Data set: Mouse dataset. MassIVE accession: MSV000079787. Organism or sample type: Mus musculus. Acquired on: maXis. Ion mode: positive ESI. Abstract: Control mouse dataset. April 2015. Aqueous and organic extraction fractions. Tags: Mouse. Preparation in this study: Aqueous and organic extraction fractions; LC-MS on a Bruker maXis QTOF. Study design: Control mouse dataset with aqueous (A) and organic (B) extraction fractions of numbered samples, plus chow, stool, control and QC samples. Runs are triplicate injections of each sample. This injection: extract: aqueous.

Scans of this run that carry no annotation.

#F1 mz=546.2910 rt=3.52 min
110.0710	59
120.0822	31
127.0867	74
129.1016	62
136.0760	98
141.1021	32
143.1167	45
147.1148	49
155.0815	100
175.1173	42
187.1056	40
187.1427	58
197.1261	37
199.1794	36
201.0854	29
201.1223	65
203.0662	29
207.1082	33
213.0876	29
215.1371	72
226.1188	56
240.1327	38

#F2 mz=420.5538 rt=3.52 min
110.0722	23
120.0814	44
124.0867	45
129.1009	76
130.0858	41
136.0757	100
137.0793	17
143.1174	22
147.0434	19
147.1126	50
155.0813	28
183.1489	33
199.1082	30
207.1116	37
211.1428	23
217.1372	23
227.1037	31
228.1327	25
258.1462	24
276.1546	25
340.1938	43
373.2061	62

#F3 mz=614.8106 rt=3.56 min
120.0818	23
129.1020	25
172.0720	26
175.1194	98
183.1127	74
201.1233	28
211.1063	45
227.1043	29
228.1336	95
256.0945	25
285.1560	31
341.1811	30
342.1289	78
351.1636	32
353.1052	23
364.6990	35
365.2013	24
387.2711	100
413.2014	32
441.1977	39
442.2007	23
502.2964	35

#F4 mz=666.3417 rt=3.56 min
115.0867	49
120.0792	69
129.1019	40
136.0743	41
143.0812	100
175.1180	50
211.1449	50
212.1037	45
213.0861	44
215.1376	82
229.1330	51
231.1001	48
235.1084	77
240.1318	44
243.1328	66
246.1552	68
256.1638	81
300.1556	41
383.1916	50
385.2043	44
476.2450	69
605.2908	71

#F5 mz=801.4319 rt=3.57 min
173.0927	22
203.1014	51
215.1370	21
243.1319	25
268.1664	17
274.1388	27
286.1728	30
326.1704	21
344.1795	17
357.2114	21
397.2060	60
415.2166	77
468.2421	35
486.2532	50
500.3071	16
528.3032	57
529.3051	19
571.3363	18
581.3278	26
599.3405	100
600.3434	29
801.4306	26

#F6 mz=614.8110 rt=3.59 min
129.1004	28
172.0709	28
175.1184	95
183.1123	100
199.1080	39
200.1388	30
201.1249	38
227.1016	26
228.1345	91
256.0944	31
271.1757	37
284.1597	43
285.1535	35
288.2017	32
341.1822	36
342.1272	85
351.1665	29
364.6998	54
387.2692	91
388.2721	30
441.1976	39
502.2983	34

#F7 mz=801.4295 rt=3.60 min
187.1042	37
203.1037	97
213.0898	30
215.1397	64
274.1392	55
286.1726	56
326.1713	32
344.1807	37
357.2152	44
397.2054	91
415.2195	79
468.2457	49
486.2532	50
496.2451	32
528.3025	80
571.3409	40
581.3250	38
599.3378	100
600.3390	40
799.3660	59
799.4544	33
801.4277	38

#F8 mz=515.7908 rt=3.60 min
110.0720	47
120.0814	67
129.1028	84
131.1179	73
136.0743	89
147.1128	58
155.0800	52
158.0940	52
173.0904	56
175.1199	68
187.1414	65
197.1266	100
201.1221	86
215.1010	71
215.1420	75
225.1242	48
229.1170	62
229.1504	54
242.1479	59
243.1320	63
286.1404	52
361.2439	47

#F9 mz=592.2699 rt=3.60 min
110.0703	23
120.0800	50
129.1029	67
136.0751	82
155.0800	23
171.1099	29
173.1295	24
187.1082	100
189.0851	22
197.1304	25
199.1061	24
199.1809	28
201.1196	36
207.1135	24
213.0861	33
216.1012	23
217.0811	63
226.1187	34
227.1763	28
230.1174	23
245.0786	35
316.1097	28

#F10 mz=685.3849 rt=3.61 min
129.1039	10
136.0764	17
175.1129	11
183.1103	11
183.1484	75
200.1390	43
211.1443	38
213.0856	17
217.1191	15
228.1334	37
230.1126	60
231.0964	47
242.1473	15
248.1235	66
325.1861	40
339.2014	56
438.2746	11
441.2389	11
458.2616	100
459.2633	27
683.3550	15
685.3821	17

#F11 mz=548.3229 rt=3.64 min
120.0804	14
129.1017	22
147.1122	17
169.0968	12
183.1486	28
199.1800	100
203.1019	25
211.1433	27
213.0865	10
226.1558	10
227.1754	32
231.0975	35
244.1650	74
245.1687	13
297.1928	14
302.1335	15
313.1860	11
325.1869	59
326.1859	14
341.1815	20
358.2086	31
396.2242	13

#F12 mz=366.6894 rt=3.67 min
103.0542	14
110.0712	8
120.0804	100
121.0852	9
129.1021	10
130.0871	12
136.0746	49
147.1126	11
155.0809	13
165.1032	9
173.0895	5
175.1171	6
186.0911	10
203.1179	6
230.1267	8
231.1091	16
242.0781	6
248.1349	5
249.1595	5
253.1660	29
270.1908	8
310.1739	8

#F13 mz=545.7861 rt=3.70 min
110.0704	38
120.0811	25
129.1019	30
136.0760	29
147.1125	45
183.1474	38
187.1426	33
199.1792	63
201.1224	23
203.0992	43
211.1434	32
213.0853	19
215.1397	27
227.1744	35
231.0979	33
244.1646	100
245.1684	20
267.1085	27
325.1861	44
341.1817	19
341.2162	50
358.2060	23

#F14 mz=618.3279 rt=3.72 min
120.0805	11
136.0753	24
147.1125	17
157.1333	100
158.1385	10
173.1277	66
185.1275	62
201.1230	23
226.1549	15
244.1651	98
245.0769	23
245.1679	17
265.1170	13
268.1641	26
286.1741	23
316.1514	11
328.1148	29
343.2325	12
346.1241	31
477.9919	12
491.1764	19
540.0054	26

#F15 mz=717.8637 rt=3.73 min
129.1013	11
158.0900	10
169.0595	20
175.1185	11
186.0868	100
187.0887	10
201.1226	11
226.1180	19
234.1428	21
299.1720	16
313.1465	13
335.1903	11
373.1380	14
450.2203	15
472.2025	27
549.2839	15
568.7784	36
569.2803	31
625.8217	11
628.3381	21
629.3388	12
677.3381	13

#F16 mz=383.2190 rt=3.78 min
104.0527	37
110.0710	13
120.0804	100
129.0648	16
129.1026	40
130.0851	25
136.0780	12
147.1122	62
149.0735	25
159.0954	21
169.1332	17
196.1443	34
197.1282	22
214.1535	66
219.1450	32
224.1390	13
233.1646	40
242.1505	25
243.0772	16
246.1783	29
260.1074	33
261.1589	16

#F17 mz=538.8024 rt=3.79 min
110.0705	33
120.0809	36
129.1012	30
130.0860	11
136.0748	25
147.1133	19
185.1644	100
186.1686	11
199.1067	15
209.1015	14
213.1592	64
216.0980	23
217.0841	18
227.1029	33
231.1218	12
235.1074	30
267.1064	16
362.2018	19
376.1846	18
413.2115	13
484.2470	17
525.2667	21

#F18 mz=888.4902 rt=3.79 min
159.0912	9
204.1334	7
302.0970	10
315.1649	6
368.1944	6
386.2034	6
390.2134	31
391.2175	7
400.2176	9
401.1636	7
471.2888	12
499.2813	10
503.2960	7
554.2750	6
572.2646	8
647.3516	9
648.3494	6
685.3698	6
687.2927	7
782.3609	6
886.4540	5
888.4916	100

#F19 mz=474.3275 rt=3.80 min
101.0721	39
110.0709	71
120.0794	95
129.1017	100
136.0753	92
147.1106	63
155.0825	55
155.1167	44
159.1117	50
167.0783	42
171.1125	41
173.1273	55
175.1208	58
185.1654	52
187.1077	44
199.1051	57
199.1772	55
201.1230	86
227.1003	57
229.1150	58
243.1342	43
244.1615	46

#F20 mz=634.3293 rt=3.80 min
102.0546	25
127.0861	21
129.1023	26
130.0866	12
147.1127	14
155.0809	39
173.0908	63
173.1265	16
183.1123	16
199.1065	12
200.1387	31
201.0874	26
201.1234	20
227.1017	40
244.1646	100
245.1687	15
284.1232	40
329.1427	23
471.2923	12
505.7777	20
534.2889	19
570.3611	14

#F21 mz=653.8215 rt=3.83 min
120.0801	20
129.1014	26
136.0741	24
143.1174	100
171.1113	47
173.1284	16
175.1186	53
186.1233	19
187.1062	13
201.1219	22
214.1175	41
215.1356	19
228.1334	24
235.1087	16
257.1591	22
263.1047	21
285.1555	43
286.1544	13
328.1615	28
356.2294	21
476.2102	15
562.2582	40

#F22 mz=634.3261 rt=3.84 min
120.0810	45
155.0814	36
155.1179	30
173.0913	50
173.1273	29
183.1116	30
200.1404	89
202.0820	50
214.1188	30
227.1015	48
241.0902	29
244.1634	55
245.1705	27
259.1031	69
273.1555	31
330.1752	55
344.1884	33
358.1711	100
372.1823	32
443.2590	71
453.2451	33
471.2559	67

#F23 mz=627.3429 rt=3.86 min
129.1021	26
130.0872	13
136.0762	32
158.0944	14
171.1116	23
173.1295	19
175.1194	16
183.1132	14
200.1354	13
201.1229	39
212.1035	29
215.1372	100
216.1397	25
243.1336	90
244.1385	17
244.1655	23
286.1411	23
325.1850	14
399.2347	17
456.2588	15
542.2922	16
586.3682	14

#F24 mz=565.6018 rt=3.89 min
102.0551	10
104.0527	7
120.0797	7
129.1023	100
130.0859	10
130.1046	7
147.1124	13
185.0920	15
197.1281	7
201.0865	9
209.0921	8
213.0857	28
215.1389	12
226.1180	24
240.1341	29
244.1292	20
262.1383	17
344.1266	16
405.2123	7
409.2079	16
520.2438	7
537.3005	12

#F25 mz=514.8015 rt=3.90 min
110.0714	38
120.0818	50
129.1007	58
136.0767	26
147.1126	22
153.1017	47
157.0958	21
157.1330	28
159.1124	44
185.1642	30
187.1063	26
201.1068	39
213.1593	41
215.1378	31
229.0993	34
229.1541	100
230.1541	23
252.1311	24
414.2669	36
419.7483	26
511.3228	68
512.3269	24

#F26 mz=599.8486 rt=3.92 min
120.0803	50
141.1022	35
143.1173	22
169.0967	100
171.1122	18
185.0907	17
201.1231	35
203.1382	22
229.1187	13
254.1864	15
282.1799	31
326.1702	33
371.2274	54
372.2296	16
379.2154	12
397.2070	30
441.2669	32
441.7666	17
492.2900	17
514.8035	17
515.3030	13
599.8555	64

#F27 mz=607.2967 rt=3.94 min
110.0704	28
120.0807	33
127.0871	17
129.1018	18
136.0754	28
147.1121	16
155.0808	24
183.1472	16
187.1063	12
211.1438	16
231.1120	27
235.1180	32
237.1227	100
238.1244	14
244.1652	29
248.1615	13
249.1223	28
257.1389	12
265.1174	29
443.7626	11
492.2938	23
589.3279	12

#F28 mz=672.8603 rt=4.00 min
102.0570	18
110.0716	17
120.0806	18
129.1019	22
136.0759	37
147.1127	18
169.0969	18
173.1286	100
177.1026	18
185.1282	25
199.1792	25
201.1224	86
213.1572	29
229.1215	22
243.1326	20
244.1628	24
256.0898	19
259.1033	17
314.1734	19
326.1590	17
331.1990	18
413.2404	18

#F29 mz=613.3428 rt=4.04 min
118.0866	43
120.0801	54
129.1015	56
136.0760	56
143.1188	50
155.0820	65
183.1097	46
184.1039	40
185.0925	40
189.1225	57
199.1776	100
200.1029	49
203.1406	52
212.1021	99
227.1783	40
242.1478	72
280.1639	57
299.1683	40
325.1854	56
470.2921	61
585.3206	99
586.3307	52

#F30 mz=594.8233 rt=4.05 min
110.0704	28
120.0798	18
129.1030	13
136.0764	9
141.1020	11
147.1130	8
155.1171	15
169.0972	9
171.1140	11
173.1283	10
175.1180	12
183.1140	16
183.1487	10
200.1381	100
201.1353	10
226.1170	12
228.1339	26
235.1180	9
244.1300	8
261.1554	10
299.1728	8
419.2206	12

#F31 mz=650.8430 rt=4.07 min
102.0554	43
110.0716	69
120.0809	100
129.1036	61
136.0753	92
155.0812	72
159.0916	51
173.1288	40
175.1185	59
185.0572	44
187.1061	41
201.1211	65
217.0801	39
221.1270	59
230.0755	52
232.1386	43
237.1246	42
249.1225	41
314.1706	41
327.1278	56
345.2227	43
650.8482	76

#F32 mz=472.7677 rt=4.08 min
110.0707	77
120.0798	94
129.1030	100
136.0737	52
141.1009	43
143.1165	40
158.0925	50
159.0914	81
171.1152	47
175.1187	46
183.1110	51
187.1055	36
197.1291	74
201.1218	68
215.1385	68
227.1005	37
232.1365	39
242.1465	38
243.1353	40
249.1568	38
428.2565	78
429.2558	38

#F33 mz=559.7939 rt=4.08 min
110.0714	63
120.0804	49
129.1018	53
130.0883	53
131.0804	70
136.0748	88
159.0876	51
171.1124	46
175.1190	100
185.1277	45
199.1802	58
201.1212	89
215.1394	61
216.0959	50
227.1746	59
228.1362	65
234.1374	46
247.1074	56
274.1056	41
297.1539	91
315.1626	49
318.0922	41

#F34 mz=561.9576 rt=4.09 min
110.0716	100
129.1036	85
131.0808	34
136.0750	64
140.0679	38
158.0795	32
159.0902	35
171.1106	32
173.1259	44
175.0695	32
175.1157	38
183.1493	63
200.1409	48
201.1222	48
207.1113	45
211.1427	37
213.0857	39
215.1359	71
235.1447	34
309.1201	38
318.0943	32
327.1289	46

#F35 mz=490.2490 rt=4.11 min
102.0543	20
110.0713	100
120.0818	88
129.1028	54
130.0856	21
136.0750	77
147.1125	45
159.0843	23
173.0908	19
173.1272	24
175.1178	19
197.1241	25
199.1801	20
201.1238	19
217.1342	28
225.0998	25
235.1148	22
237.1231	51
239.1144	21
240.1372	20
242.1524	23
244.1216	22

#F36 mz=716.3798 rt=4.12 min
143.1194	18
171.1131	34
215.1406	13
228.1326	42
229.1177	15
239.1764	26
245.0779	18
256.2020	13
263.0864	74
284.1954	22
286.1385	21
296.1944	13
313.2226	40
328.1821	16
341.2178	100
376.1695	15
409.2821	16
426.3084	49
427.3084	17
454.2991	26
546.2729	14
716.3801	67

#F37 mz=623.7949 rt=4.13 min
120.0802	7
136.0753	4
172.0704	5
175.1183	3
215.1380	2
233.0934	4
234.1205	2
259.1391	2
261.0892	8
262.1185	2
393.9684	3
413.9779	3
415.9754	3
423.2318	3
455.9860	2
475.9937	3
477.9919	4
540.0049	12
541.0087	2
552.2748	4
558.0142	5
622.0289	100

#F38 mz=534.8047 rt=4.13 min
120.0796	14
136.0747	14
143.1169	27
155.0805	15
171.1130	35
175.1186	61
198.1242	12
215.1378	18
243.1338	16
270.1089	100
271.1099	12
272.1229	24
287.1345	24
341.1814	38
369.1758	42
393.2100	100
393.7105	63
394.2131	13
400.2163	15
417.2447	20
516.3132	46
517.3134	16

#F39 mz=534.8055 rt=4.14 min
143.1175	13
155.0815	10
158.0917	15
171.1128	34
175.1186	51
198.1244	11
243.1345	10
244.1279	9
269.1253	12
270.1078	100
271.1116	10
272.1228	20
287.1326	18
304.1599	19
341.1804	32
369.1746	31
370.1837	9
393.2105	77
393.7109	37
417.2443	20
516.3131	49
517.3163	12

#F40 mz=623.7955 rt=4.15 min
120.0808	5
129.1009	2
136.0754	2
172.0725	3
175.1186	2
217.0957	2
233.0929	3
261.0893	4
289.9407	2
331.9537	2
393.9696	3
415.9689	2
423.2348	2
455.9888	3
475.9954	3
477.9878	6
540.0046	14
541.0060	2
552.2744	3
553.2757	2
558.0173	6
622.0287	100

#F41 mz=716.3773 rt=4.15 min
120.0808	42
136.0750	61
143.1172	38
159.0892	32
171.1119	34
187.1426	76
201.1233	50
215.1384	31
228.1320	59
233.1635	31
263.0848	56
286.1377	32
313.2249	41
328.1844	50
341.2167	100
426.3043	68
427.3062	30
454.3017	35
456.2450	33
569.3260	30
705.3906	30
716.3824	87

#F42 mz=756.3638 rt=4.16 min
110.0708	17
136.0759	41
171.1086	18
185.0905	16
187.1076	33
215.1368	24
227.1772	19
228.1315	19
230.1136	19
244.0992	18
255.0621	18
284.1587	15
320.1582	26
456.2833	18
656.3248	15
657.3242	15
699.8207	19
712.3415	19
712.8450	17
753.3680	18
754.3331	20
756.3645	100

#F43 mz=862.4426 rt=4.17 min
136.0765	3
157.1089	4
175.1183	3
199.0734	4
201.1247	3
203.1019	3
211.1436	4
214.1213	3
240.1336	5
285.1552	4
287.1392	7
352.1978	3
356.1606	3
387.1668	4
413.1845	8
431.1946	5
457.2641	12
485.2122	3
502.2054	3
548.2745	4
844.4437	4
862.4420	100

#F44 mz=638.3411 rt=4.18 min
101.0708	35
120.0808	47
129.0637	35
129.1019	95
136.0730	68
147.1116	73
154.1001	36
155.0804	100
159.0910	46
172.1094	51
173.1285	86
182.0932	45
200.1029	41
201.1206	58
233.1496	62
249.1234	52
260.1956	82
261.2042	43
301.1544	44
337.1856	35
383.1925	36
384.1496	35

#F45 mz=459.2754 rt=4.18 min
110.0715	25
120.0805	100
129.1014	44
130.0857	17
136.0749	32
143.1171	68
147.1115	13
157.0969	15
167.0799	31
171.1134	18
173.1290	22
183.1116	14
185.0913	43
187.1447	17
199.1791	21
201.1232	22
204.1332	22
233.1487	42
245.1276	16
280.1635	20
298.1757	29
303.1985	20

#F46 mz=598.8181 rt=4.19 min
110.0733	32
120.0806	82
129.1016	61
136.0751	42
143.1159	34
173.1278	100
183.1481	47
185.1657	41
187.1426	64
199.1800	51
200.1393	69
201.1246	66
215.1395	37
228.1327	35
242.1499	36
255.1413	32
296.1959	63
330.6943	42
347.1743	30
371.1891	33
379.2224	64
563.3321	47

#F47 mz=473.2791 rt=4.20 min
120.0809	100
121.0836	12
143.1172	70
157.0971	26
158.0920	20
167.0813	21
171.1129	35
173.1279	20
175.1188	29
185.0913	38
185.1636	10
201.1218	26
215.1135	21
217.1338	12
232.1400	17
280.1656	11
298.1756	21
314.1806	19
314.6913	36
315.1919	16
331.2089	26
444.2913	20

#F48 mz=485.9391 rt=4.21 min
110.0711	80
112.0870	35
120.0811	79
129.1029	41
136.0757	100
139.0972	30
147.1141	31
158.0912	41
159.1128	30
173.1277	62
175.1184	67
187.1052	35
199.1804	43
201.1234	66
213.0858	69
235.1187	34
249.1456	35
254.1300	32
266.1712	40
271.1747	34
277.1411	42
294.1661	98

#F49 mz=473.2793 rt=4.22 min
120.0812	100
121.0839	10
143.1178	60
157.0969	25
158.0929	15
167.0811	15
171.1123	26
173.1282	17
175.1186	21
185.0920	38
201.1231	12
215.1129	18
217.1330	7
232.1389	13
280.1659	11
298.1753	19
314.1817	12
314.6917	31
315.1927	13
331.2077	21
332.1601	7
444.2923	15

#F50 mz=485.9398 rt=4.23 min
110.0717	58
112.0866	31
120.0816	48
129.1019	46
136.0758	100
158.0917	38
173.1270	67
175.1185	99
185.0912	26
199.1801	42
201.1222	42
213.0858	56
235.1184	32
249.1454	59
251.1025	29
254.1274	31
266.1709	51
271.1747	45
277.1399	44
288.1996	31
294.1664	96
401.2874	34

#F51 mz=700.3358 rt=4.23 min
110.0710	28
129.1012	76
157.0969	54
185.0556	21
201.1217	21
205.1013	17
215.1378	22
219.1327	100
227.0987	17
228.1349	19
233.0979	24
233.1275	17
235.1170	19
261.1213	21
272.1212	22
292.1356	30
350.1737	22
376.1944	18
466.2024	19
649.3036	20
677.2968	31
678.3064	18

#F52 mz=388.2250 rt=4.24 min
110.0709	49
120.0801	100
129.0999	36
130.0646	25
130.0858	33
136.0745	32
143.0807	53
147.1107	27
155.0840	24
157.0573	24
158.0869	25
159.0892	34
173.1292	40
175.1170	27
177.1625	26
185.1663	23
187.1072	27
201.1223	35
213.0866	26
223.1550	36
244.1649	28
251.1529	32

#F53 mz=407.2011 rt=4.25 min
103.0534	13
104.0558	4
110.0698	3
120.0809	100
121.0831	9
127.0872	6
129.1016	11
130.0861	5
143.0807	6
147.1124	17
155.0808	29
159.0909	3
162.0916	6
177.1011	5
191.0828	5
207.1112	9
235.1090	3
274.1520	4
294.1792	13
295.1826	3
302.1511	7
351.2016	10

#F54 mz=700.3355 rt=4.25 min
110.0705	43
120.0805	36
129.1020	84
136.0740	69
155.0806	44
157.0956	36
160.0770	35
173.0905	50
175.1182	48
185.0559	34
185.0923	53
199.1842	49
200.1390	52
201.1241	65
205.0965	41
211.1424	49
215.1385	43
219.1332	100
228.1323	50
244.1295	34
311.1328	40
660.2803	41

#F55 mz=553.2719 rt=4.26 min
120.0824	28
129.1013	28
136.0739	31
155.0800	18
173.1283	16
183.1140	16
184.1009	22
185.0536	23
201.1227	100
202.0806	13
202.1254	26
211.1417	13
213.0532	16
215.1357	24
219.1344	13
221.0979	15
226.1164	16
229.1162	34
229.1568	14
230.0774	27
298.1385	14
504.2448	23

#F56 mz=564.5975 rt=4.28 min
110.0714	62
120.0811	19
129.1023	11
136.0752	100
137.0797	9
166.0598	16
183.1131	14
193.0954	8
207.1221	20
221.0956	8
235.1181	48
237.1223	80
238.1246	15
245.1292	9
265.1172	32
266.1182	10
283.1371	9
285.1330	10
293.1122	9
306.1577	12
362.1656	10
437.2468	22

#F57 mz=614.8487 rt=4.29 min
110.0711	58
120.0810	52
129.1020	48
136.0773	28
155.0809	35
157.0941	32
183.1506	39
185.1644	35
187.1094	32
197.1281	53
201.1220	93
213.0904	30
215.1388	49
217.1349	29
229.1152	100
231.0961	31
243.1375	27
247.1135	29
286.1211	60
357.2007	31
387.1816	30
502.2622	34

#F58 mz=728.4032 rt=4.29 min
110.0714	23
120.0801	15
129.1016	24
136.0754	18
155.0825	13
173.1245	14
201.1252	13
207.1133	11
215.1364	14
217.0778	12
229.1508	19
233.0912	13
235.1109	14
240.1327	11
243.1319	13
249.1427	13
370.2129	11
559.2743	11
719.8915	20
720.3833	15
726.3478	12
728.4055	100

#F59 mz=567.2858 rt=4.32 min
110.0715	52
118.0891	11
120.0795	26
136.0748	100
147.1109	12
159.0919	15
166.0588	16
183.1136	12
201.1216	14
207.1228	23
228.1321	13
229.1163	14
235.1191	47
237.1226	79
238.1261	14
261.1246	11
265.1171	27
266.1225	14
306.1562	11
350.1350	13
437.2534	16
497.2184	15

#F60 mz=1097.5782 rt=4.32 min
212.1021	19
243.1301	20
325.1841	14
440.2108	18
453.2448	19
457.2280	17
539.2898	18
568.2720	14
569.2946	14
626.3049	15
641.3609	37
642.3559	19
668.3208	26
781.4007	36
868.4286	25
909.4588	15
910.4756	21
912.2468	13
981.5162	21
982.5094	15
1049.4799	13
1097.5767	100

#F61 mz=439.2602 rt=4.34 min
110.0705	16
120.0807	78
129.1026	16
136.0750	18
147.1126	16
159.0905	11
162.0915	36
183.1106	12
185.1641	23
186.1236	9
200.1377	27
204.1339	36
207.1119	100
208.1160	16
213.1608	16
219.1495	10
228.1331	22
235.1083	13
237.1294	12
317.2171	15
327.2019	24
431.2625	14

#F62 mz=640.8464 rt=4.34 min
120.0810	42
129.1021	27
153.1029	29
189.0685	34
197.1276	25
201.1061	30
203.0837	15
207.1118	100
215.1397	27
229.1001	40
229.1539	23
235.1076	39
237.1225	18
244.1649	28
254.1499	42
272.1621	39
290.1166	18
327.2023	35
361.1527	19
364.1502	34
376.1673	31
639.3177	17

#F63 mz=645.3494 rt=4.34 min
120.0794	20
129.1011	12
136.0761	17
153.1026	48
175.1180	11
183.1472	12
201.1058	100
202.1095	11
207.1112	13
216.0970	13
229.1009	76
230.1033	17
233.1623	26
251.1216	15
255.1448	24
261.1597	14
272.1688	33
279.1132	16
376.1698	53
461.2559	11
489.2525	17
643.3386	12
